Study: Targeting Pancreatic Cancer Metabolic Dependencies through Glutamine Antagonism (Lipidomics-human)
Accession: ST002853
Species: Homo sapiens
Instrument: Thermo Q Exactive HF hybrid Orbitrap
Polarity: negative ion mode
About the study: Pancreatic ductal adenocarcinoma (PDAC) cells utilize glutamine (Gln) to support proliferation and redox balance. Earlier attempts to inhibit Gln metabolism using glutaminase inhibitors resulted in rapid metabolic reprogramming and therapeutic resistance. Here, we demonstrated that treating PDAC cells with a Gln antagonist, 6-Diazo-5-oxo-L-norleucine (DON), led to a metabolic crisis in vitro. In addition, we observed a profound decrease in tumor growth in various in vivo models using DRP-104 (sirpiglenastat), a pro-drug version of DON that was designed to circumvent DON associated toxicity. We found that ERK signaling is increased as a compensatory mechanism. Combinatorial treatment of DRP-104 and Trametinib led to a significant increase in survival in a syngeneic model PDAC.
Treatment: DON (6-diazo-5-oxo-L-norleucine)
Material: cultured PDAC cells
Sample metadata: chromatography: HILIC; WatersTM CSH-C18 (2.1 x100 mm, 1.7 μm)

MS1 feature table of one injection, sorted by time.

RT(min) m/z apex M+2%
14.99 272.882 1.0e5 -
14.99 195.905 7.0e4 -
14.99 158.934 3.2e4 -
15.06 96.977 7.1e4 -
15.06 258.881 4.2e4 -
15.06 226.885 4.1e4 -
15.11 112.984 2.6e4 -
15.13 90.955 5.5e4 -
15.15 94.997 5.3e4 -
15.15 114.937 3.4e4 -
15.15 292.857 2.7e4 -
15.20 90.986 5.3e4 -
15.20 121.514 2.2e4 -
15.20 121.470 2.0e4 -
15.22 117.927 4.1e4 -
15.22 125.899 3.7e4 -
15.22 74.993 2.1e4 -
15.25 165.019 2.2e4 -
15.25 162.959 2.1e4 -
15.25 121.468 1.9e4 -
15.29 94.962 4.5e4 -
15.29 96.941 2.9e4 -
15.29 80.964 2.9e4 -
15.31 235.953 2.0e4 -
15.36 90.986 5.3e4 -
15.36 173.956 2.2e4 -
15.38 114.937 4.6e4 -
15.38 121.469 2.0e4 -
15.41 232.924 3.1e4 -
15.41 313.930 2.4e4 -
15.41 121.470 2.1e4 -
15.43 121.514 2.1e4 -
15.48 125.899 3.3e4 -
15.52 94.996 5.8e4 -
15.52 121.470 2.1e4 -
15.57 285.040 3.2e4 -
15.57 162.959 2.8e4 -
15.59 165.018 2.0e4 -
15.61 94.991 7.7e4 -
15.61 422.087 2.8e4 -
15.61 121.515 2.1e4 -
15.66 121.513 2.2e4 -
15.71 106.040 2.6e4 -
15.73 90.954 5.9e4 -
15.73 150.937 3.5e4 -
15.73 121.472 2.1e4 -
15.78 94.996 5.6e4 -
15.78 114.936 4.3e4 -
15.80 125.899 3.7e4 -
15.80 121.513 2.2e4 -
15.85 192.919 2.4e4 -
15.89 126.904 2.0e4 -
15.94 118.932 2.1e4 -
15.96 152.916 4.2e4 -
15.99 121.512 2.0e4 -
16.03 90.986 6.0e4 -
16.03 94.996 5.7e4 -
16.03 121.511 2.0e4 -
16.06 90.955 5.9e4 -
16.06 106.040 2.7e4 -
16.06 173.957 2.0e4 -
16.10 116.071 2.3e4 -
16.13 114.937 4.4e4 -
16.15 111.019 3.3e4 -
16.17 162.959 2.7e4 -
16.19 121.468 2.2e4 -
16.19 121.512 2.2e4 -
16.24 90.954 5.9e4 -
16.24 152.917 3.0e4 -
16.29 125.898 3.1e4 -
16.29 121.513 2.0e4 -
16.33 121.468 2.2e4 -
16.36 114.936 4.8e4 -
16.42 114.936 3.4e4 -
16.45 328.045 3.8e4 -
16.47 125.899 3.6e4 -
16.47 128.034 2.7e4 -
16.52 114.937 5.4e4 -
16.52 162.959 2.8e4 -
16.54 106.040 8.0e4 -
16.59 121.512 2.1e4 -
16.61 90.955 6.1e4 -
16.61 192.919 2.2e4 -
16.61 112.984 2.1e4 -
16.63 125.899 2.8e4 -
16.63 121.468 2.1e4 -
16.63 172.916 1.9e4 -
16.65 94.996 5.5e4 -
16.65 162.959 2.8e4 -
16.68 94.996 3.9e4 -
16.72 90.986 6.0e4 -
16.72 106.040 2.5e4 -
16.72 121.510 2.0e4 -
16.75 96.976 6.5e4 -
16.79 162.959 3.0e4 -
16.79 152.926 1.9e4 -
16.82 114.936 4.1e4 -
16.82 121.468 2.1e4 -
16.84 116.071 1.9e4 -
16.89 77.968 2.9e4 -
